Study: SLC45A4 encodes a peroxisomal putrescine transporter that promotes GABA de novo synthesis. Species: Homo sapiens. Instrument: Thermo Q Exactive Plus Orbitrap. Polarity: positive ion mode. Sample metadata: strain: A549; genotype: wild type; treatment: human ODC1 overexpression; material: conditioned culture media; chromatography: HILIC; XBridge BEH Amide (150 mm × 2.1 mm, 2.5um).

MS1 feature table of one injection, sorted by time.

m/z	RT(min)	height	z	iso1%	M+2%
206.078	12.91	4.0e4	-	-	-
280.954	12.93	4.5e4	-	-	-
182.032	12.93	4.1e4	-	-	-
167.049	12.95	6.0e4	-	-	-
203.223	12.95	5.8e4	-	-	-
262.982	12.95	5.7e4	-	-	-
282.118	12.95	4.6e4	-	-	-
233.100	12.95	7.4e4	-	-	-
186.995	12.95	7.2e4	-	-	-
175.001	12.96	6.6e4	-	-	-
200.005	12.96	4.4e4	-	-	-
371.252	12.96	4.1e4	-	-	-
446.260	12.96	3.7e4	-	-	-
202.994	12.97	3.9e4	-	-	-
222.005	12.98	9.5e4	-	-	-
226.165	12.98	4.0e4	-	-	-
184.889	12.98	6.5e4	-	-	-
111.017	12.98	4.3e4	-	-	-
247.004	13.00	5.9e4	-	-	-
244.166	13.00	5.0e4	-	-	-
200.023	13.01	1.1e5	-	-	-
252.171	13.01	5.6e4	-	-	-
166.052	13.01	4.8e4	-	-	-
184.046	13.02	5.0e4	-	-	-
182.139	13.02	4.4e4	-	-	-
151.087	13.04	4.0e4	-	-	-
206.027	13.05	4.7e4	-	-	-
248.170	13.05	4.4e4	-	-	-
219.110	13.05	1.0e5	-	-	-
157.170	13.06	5.1e4	-	-	-
87.067	13.07	8.6e4	-	-	-
131.056	13.07	4.0e4	-	-	-
168.946	13.07	3.9e4	-	-	-
112.112	13.07	3.8e4	-	-	-
183.113	13.07	3.9e4	-	-	-
89.054	13.08	8.8e4	-	-	-
153.103	13.10	4.7e4	-	-	-
117.066	13.10	4.6e4	-	-	-
76.076	13.10	4.3e4	-	-	-
89.048	13.11	4.6e4	-	-	-
221.139	13.12	9.6e4	-	-	-
188.092	13.12	5.1e4	-	-	-
240.108	13.12	4.3e4	-	-	-
215.053	13.12	4.1e4	-	-	-
95.086	13.12	3.8e4	-	-	-
183.077	13.12	3.7e4	-	-	-
201.037	13.14	4.3e4	-	-	-
162.113	13.14	4.1e4	-	-	-
200.989	13.15	5.5e4	-	-	-
210.113	13.15	5.0e4	-	-	-
117.030	13.15	4.7e4	-	-	-
143.082	13.15	4.4e4	-	-	-
203.092	13.15	3.8e4	-	-	-
158.118	13.16	5.5e4	-	-	-
158.067	13.16	5.3e4	-	-	-
183.113	13.16	4.3e4	-	-	-
112.040	13.16	3.9e4	-	-	-
160.097	13.16	5.1e4	-	-	-
650.396	13.16	3.8e4	-	-	-
222.149	13.16	3.8e4	-	-	-
113.046	13.17	1.0e5	-	-	-
146.092	13.17	5.0e4	-	-	-
372.259	13.17	4.2e4	-	-	-
584.357	13.17	3.9e4	-	-	-
162.076	13.18	1.2e5	-	-	-
503.330	13.18	4.2e4	-	-	-
354.264	13.18	3.7e4	-	-	-
132.066	13.19	4.2e4	-	-	-
266.160	13.21	4.0e4	-	-	-
157.083	13.21	3.8e4	-	-	-
109.102	13.21	3.8e4	-	-	-
175.108	13.22	4.8e4	-	-	-
131.082	13.22	4.3e4	-	-	-
243.064	13.22	4.0e4	-	-	-
166.098	13.22	3.9e4	-	-	-
150.076	13.23	4.7e4	-	-	-
262.907	13.23	4.1e4	-	-	-
182.139	13.23	3.8e4	-	-	-
114.067	13.24	4.6e4	-	-	-
225.196	13.25	3.8e4	-	-	-
206.102	13.25	3.8e4	-	-	-
262.888	13.26	4.7e4	-	-	-
204.123	13.26	4.1e4	-	-	-
257.933	13.26	1.0e5	-	-	-
103.039	13.26	4.6e4	-	-	-
205.033	13.26	4.5e4	-	-	-
227.212	13.26	4.1e4	-	-	-
113.054	13.26	4.0e4	-	-	-
151.087	13.26	3.9e4	-	-	-
148.060	13.27	5.4e4	-	-	-
153.091	13.27	3.9e4	-	-	-
198.113	13.28	4.9e4	-	-	-
372.259	13.28	4.1e4	-	-	-
503.330	13.28	4.0e4	-	-	-
138.030	13.28	5.5e4	-	-	-
266.160	13.28	4.0e4	-	-	-
198.185	13.29	4.4e4	-	-	-
302.269	13.29	4.2e4	-	-	-
250.058	13.30	3.9e4	-	-	-
134.967	13.32	1.3e5	-	-	-
203.092	13.33	3.9e4	-	-	-
167.118	13.34	5.0e4	-	-	-
179.118	13.35	4.3e4	-	-	-
183.076	13.35	4.3e4	-	-	-
164.921	13.35	4.2e4	-	-	-
179.128	13.36	3.8e4	-	-	-
76.076	13.37	4.0e4	-	-	-
158.056	13.38	4.3e4	-	-	-
160.062	13.38	4.5e4	-	-	-
142.939	13.39	1.1e5	-	-	-
112.112	13.42	4.2e4	-	-	-
178.072	13.42	3.8e4	-	-	-
84.056	13.42	4.0e4	-	-	-
228.123	13.43	4.6e4	-	-	-
225.196	13.44	3.8e4	-	-	-
168.066	13.44	3.9e4	-	-	-
185.117	13.47	3.9e4	-	-	-
164.079	13.48	5.9e4	-	-	-
115.095	13.48	4.7e4	-	-	-
157.050	13.48	4.6e4	-	-	-
194.154	13.49	6.0e4	-	-	-
157.170	13.49	4.0e4	-	-	-
151.087	13.49	4.0e4	-	-	-
169.086	13.49	3.9e4	-	-	-
112.076	13.49	4.6e4	-	-	-
181.134	13.49	3.9e4	-	-	-
128.107	13.49	3.8e4	-	-	-
111.081	13.49	3.8e4	-	-	-
131.056	13.50	3.8e4	-	-	-
206.102	13.50	4.3e4	-	-	-
203.092	13.50	4.2e4	-	-	-
150.113	13.50	3.9e4	-	-	-
123.117	13.50	3.8e4	-	-	-
278.211	13.52	4.9e4	-	-	-
117.030	13.52	4.3e4	-	-	-
142.086	13.52	4.1e4	-	-	-
182.082	13.53	3.8e4	-	-	-
262.165	13.54	4.2e4	-	-	-
301.056	13.54	3.8e4	-	-	-
205.033	13.54	4.2e4	-	-	-
183.077	13.54	3.9e4	-	-	-
126.092	13.56	3.7e4	-	-	-
564.359	13.56	4.6e4	-	-	-
154.123	13.56	4.4e4	-	-	-
244.227	13.57	4.3e4	-	-	-
84.056	13.57	3.9e4	-	-	-
184.118	13.57	4.2e4	-	-	-
243.064	13.57	4.0e4	-	-	-
179.128	13.58	4.5e4	-	-	-
153.091	13.59	4.2e4	-	-	-
262.907	13.59	4.6e4	-	-	-
256.154	13.60	4.7e4	-	-	-
158.922	13.60	4.0e4	-	-	-
226.165	13.60	4.0e4	-	-	-
94.066	13.62	3.7e4	-	-	-
197.128	13.62	4.2e4	-	-	-
222.005	13.63	4.3e4	-	-	-
146.092	13.63	3.8e4	-	-	-
302.196	13.63	4.4e4	-	-	-
194.147	13.64	5.2e4	-	-	-
95.086	13.65	3.8e4	-	-	-
262.165	13.65	3.8e4	-	-	-
185.117	13.65	3.8e4	-	-	-
126.055	13.65	3.7e4	-	-	-
134.118	13.65	3.8e4	-	-	-
155.107	13.66	3.8e4	-	-	-
222.149	13.67	4.0e4	-	-	-
113.054	13.69	4.4e4	-	-	-
240.131	13.72	5.7e4	-	-	-
503.330	13.73	4.1e4	-	-	-
256.264	13.74	4.3e4	-	-	-
206.102	13.75	3.8e4	-	-	-
95.086	13.75	3.8e4	-	-	-
207.123	13.75	3.8e4	-	-	-
101.060	13.76	5.6e4	-	-	-
178.986	13.76	4.4e4	-	-	-
503.330	13.77	4.8e4	-	-	-
111.081	13.77	4.0e4	-	-	-
158.056	13.77	4.4e4	-	-	-
206.129	13.78	4.5e4	-	-	-
197.128	13.78	4.0e4	-	-	-
155.107	13.78	3.9e4	-	-	-
244.166	13.78	3.9e4	-	-	-
182.190	13.79	4.2e4	-	-	-
105.043	13.79	4.2e4	-	-	-
182.139	13.79	3.9e4	-	-	-
187.144	13.79	3.7e4	-	-	-
157.050	13.80	4.4e4	-	-	-
128.107	13.82	3.8e4	-	-	-
174.149	13.83	4.9e4	-	-	-
414.270	13.83	3.8e4	-	-	-
185.165	13.83	3.7e4	-	-	-
126.092	13.84	3.9e4	-	-	-
109.102	13.84	4.3e4	-	-	-
135.102	13.85	3.9e4	-	-	-
181.134	13.86	4.2e4	-	-	-
228.123	13.86	3.8e4	-	-	-
309.217	13.87	3.9e4	-	-	-
131.056	13.87	4.0e4	-	-	-
564.359	13.89	4.2e4	-	-	-
262.907	13.89	3.9e4	-	-	-
328.212	13.89	4.7e4	-	-	-
226.034	13.90	7.2e4	-	-	-
89.048	13.90	3.8e4	-	-	-
372.259	13.91	4.1e4	-	-	-
203.092	13.91	3.8e4	-	-	-
227.212	13.92	3.8e4	-	-	-
243.064	13.92	3.8e4	-	-	-
94.066	13.93	3.7e4	-	-	-
258.103	13.93	4.2e4	-	-	-
366.139	13.94	4.0e4	-	-	-
227.175	13.95	4.1e4	-	-	-
115.095	13.96	4.6e4	-	-	-
213.160	13.96	4.3e4	-	-	-
256.264	13.96	3.9e4	-	-	-
433.284	13.96	3.8e4	-	-	-
117.030	13.96	3.8e4	-	-	-
183.113	13.96	3.8e4	-	-	-
240.884	13.98	4.2e4	-	-	-
344.207	13.98	4.0e4	-	-	-
153.103	13.98	4.4e4	-	-	-
226.165	14.00	4.0e4	-	-	-
84.045	14.00	3.9e4	-	-	-
247.227	14.08	5.2e4	-	-	-
151.087	14.08	4.5e4	-	-	-
178.123	14.09	1.7e5	1	20	-
134.118	14.12	3.9e4	-	-	-
264.253	14.19	5.1e4	-	-	-
606.370	14.20	5.2e4	-	-	-
214.984	14.22	6.1e4	-	-	-
153.103	14.22	3.9e4	-	-	-
278.212	14.22	3.8e4	-	-	-
200.201	14.22	3.9e4	-	-	-
142.086	14.23	3.9e4	-	-	-
151.087	14.23	3.8e4	-	-	-
222.149	14.28	4.0e4	-	-	-
354.264	14.29	3.9e4	-	-	-
183.076	14.32	3.9e4	-	-	-
245.099	14.32	3.8e4	-	-	-
503.330	14.36	4.2e4	-	-	-
114.067	14.36	3.8e4	-	-	-
244.227	14.39	3.8e4	-	-	-
178.134	14.42	4.5e4	-	-	-
317.209	14.46	4.2e4	-	-	-
103.039	14.46	3.9e4	-	-	-
451.288	14.46	3.9e4	-	-	-
166.098	14.47	4.2e4	-	-	-
414.270	14.47	3.8e4	-	-	-
256.154	14.48	4.1e4	-	-	-
222.170	14.49	3.9e4	-	-	-
650.396	14.49	3.9e4	-	-	-
200.005	14.52	5.1e4	-	-	-
175.108	14.54	3.8e4	-	-	-
84.056	14.54	3.8e4	-	-	-
135.102	14.57	3.8e4	-	-	-
154.123	14.57	4.1e4	-	-	-
354.264	14.59	3.9e4	-	-	-
724.469	14.64	4.0e4	-	-	-
151.087	14.67	3.9e4	-	-	-
179.118	14.67	3.8e4	-	-	-
210.113	14.68	3.9e4	-	-	-
160.097	14.71	4.1e4	-	-	-
198.113	14.73	3.9e4	-	-	-
244.264	14.76	3.9e4	-	-	-
213.160	14.77	4.1e4	-	-	-
395.239	14.77	3.9e4	-	-	-
335.181	14.77	4.3e4	-	-	-
328.212	14.78	4.3e4	-	-	-
309.217	14.78	4.1e4	-	-	-
206.129	14.80	3.9e4	-	-	-
222.149	14.85	3.8e4	-	-	-
115.095	14.85	4.2e4	-	-	-
117.030	14.86	3.8e4	-	-	-
151.087	14.88	3.8e4	-	-	-
207.123	14.91	4.0e4	-	-	-
117.066	14.95	4.3e4	-	-	-
178.134	14.95	4.2e4	-	-	-
252.189	14.95	4.1e4	-	-	-
179.128	14.95	4.1e4	-	-	-
451.288	14.95	3.9e4	-	-	-
208.935	14.96	5.4e4	-	-	-
105.043	14.97	4.4e4	-	-	-
115.123	14.99	4.2e4	-	-	-
302.196	14.99	3.9e4	-	-	-
197.968	15.01	5.5e4	-	-	-
150.076	15.02	3.7e4	-	-	-
328.212	15.04	3.8e4	-	-	-
503.330	15.05	4.5e4	-	-	-
268.176	15.07	3.8e4	-	-	-
215.125	15.07	3.9e4	-	-	-
256.263	15.08	3.9e4	-	-	-
451.288	15.09	4.1e4	-	-	-
179.118	15.09	3.8e4	-	-	-
338.108	15.10	4.0e4	-	-	-
244.227	15.12	4.0e4	-	-	-
366.139	15.14	4.2e4	-	-	-
153.103	15.15	3.9e4	-	-	-
205.107	15.16	3.9e4	-	-	-
230.248	15.17	5.5e4	-	-	-
154.123	15.18	4.0e4	-	-	-
157.050	15.21	4.0e4	-	-	-
112.112	15.23	3.9e4	-	-	-
185.165	15.23	3.8e4	-	-	-
198.074	15.27	3.8e4	-	-	-
628.382	15.31	4.1e4	-	-	-
540.330	15.31	4.1e4	-	-	-
433.284	15.31	3.8e4	-	-	-
89.048	15.31	3.8e4	-	-	-
197.090	15.33	6.8e4	-	-	-
606.370	15.35	5.4e4	-	-	-
158.067	15.36	3.8e4	-	-	-
139.135	15.38	3.8e4	-	-	-
160.062	15.39	4.0e4	-	-	-
233.100	15.40	5.7e4	-	-	-
177.038	15.40	5.6e4	-	-	-
650.396	15.40	4.6e4	-	-	-
309.217	15.40	3.8e4	-	-	-
584.356	15.41	4.1e4	-	-	-
158.922	15.41	3.9e4	-	-	-
222.062	15.41	3.8e4	-	-	-
371.252	15.43	5.0e4	-	-	-
420.279	15.44	5.8e4	-	-	-
503.330	15.44	5.0e4	-	-	-
168.946	15.45	4.4e4	-	-	-
344.157	15.46	3.9e4	-	-	-
473.302	15.47	4.6e4	-	-	-
351.178	15.48	4.9e4	-	-	-
184.097	15.48	4.1e4	-	-	-
104.993	15.49	1.6e5	-	-	-
206.102	15.49	3.7e4	-	-	-
173.129	15.50	5.3e4	-	-	-
429.275	15.50	5.3e4	-	-	-
402.234	15.51	8.9e4	-	-	-
368.254	15.51	4.7e4	-	-	-
419.275	15.51	2.2e5	-	-	-
281.048	15.51	6.6e4	-	-	-
119.086	15.51	6.1e4	-	-	-
451.288	15.51	4.9e4	-	-	-
271.159	15.51	3.8e4	-	-	-
342.212	15.52	6.7e4	-	-	-
280.954	15.52	5.3e4	-	-	-
407.262	15.52	4.1e4	-	-	-
296.170	15.53	5.1e4	-	-	-
144.928	15.54	9.0e4	-	-	-
119.086	15.55	5.4e4	-	-	-
197.128	15.56	4.1e4	-	-	-
127.087	15.58	1.2e5	-	-	-
474.291	15.58	7.7e4	-	-	-
267.144	15.58	6.7e4	-	-	-
329.007	15.58	4.7e4	-	-	-
200.005	15.58	4.2e4	-	-	-
257.933	15.58	4.2e4	-	-	-
247.004	15.59	1.2e5	-	-	-
386.239	15.59	7.2e4	-	-	-
183.062	15.59	7.2e4	-	-	-
186.995	15.59	7.0e4	-	-	-
416.249	15.60	1.1e5	-	-	-
227.089	15.60	4.3e4	-	-	-
163.097	15.60	4.1e4	-	-	-
176.997	15.60	4.0e4	-	-	-
167.049	15.60	1.3e5	-	-	-
180.978	15.60	4.6e4	-	-	-
258.103	15.60	4.4e4	-	-	-
166.052	15.61	9.5e4	-	-	-
143.118	15.61	6.8e4	-	-	-
104.107	15.62	1.2e5	-	-	-
119.086	15.62	5.2e4	-	-	-
175.001	15.62	9.6e4	-	-	-
203.223	15.62	8.7e4	-	-	-
241.050	15.62	7.9e4	-	-	-
262.982	15.62	6.4e4	-	-	-
96.056	15.62	5.2e4	-	-	-
386.202	15.62	4.4e4	-	-	-
335.181	15.62	4.2e4	-	-	-
184.046	15.63	1.4e5	-	-	-
460.276	15.63	7.0e4	-	-	-
139.012	15.63	6.2e4	-	-	-
206.078	15.63	5.5e4	-	-	-
205.033	15.63	4.6e4	-	-	-
724.469	15.63	3.9e4	-	-	-
224.186	15.63	3.9e4	-	-	-
154.086	15.63	3.8e4	-	-	-
178.134	15.63	3.8e4	-	-	-
266.173	15.63	3.8e4	-	-	-
372.223	15.63	1.6e5	-	-	-
200.023	15.63	1.3e5	-	-	-
504.302	15.63	4.3e4	-	-	-
146.165	15.64	1.1e5	-	-	-
206.028	15.64	1.0e5	-	-	-
222.005	15.64	8.3e4	-	-	-
368.254	15.64	4.4e4	-	-	-
111.017	15.64	4.3e4	-	-	-
225.072	15.65	1.3e5	-	-	-
140.002	15.65	1.3e5	-	-	-
205.107	15.65	5.5e4	-	-	-
342.176	15.65	5.3e4	-	-	-
245.100	15.65	5.2e4	-	-	-
157.170	15.65	5.1e4	-	-	-
124.024	15.65	5.0e4	-	-	-
226.165	15.65	4.4e4	-	-	-
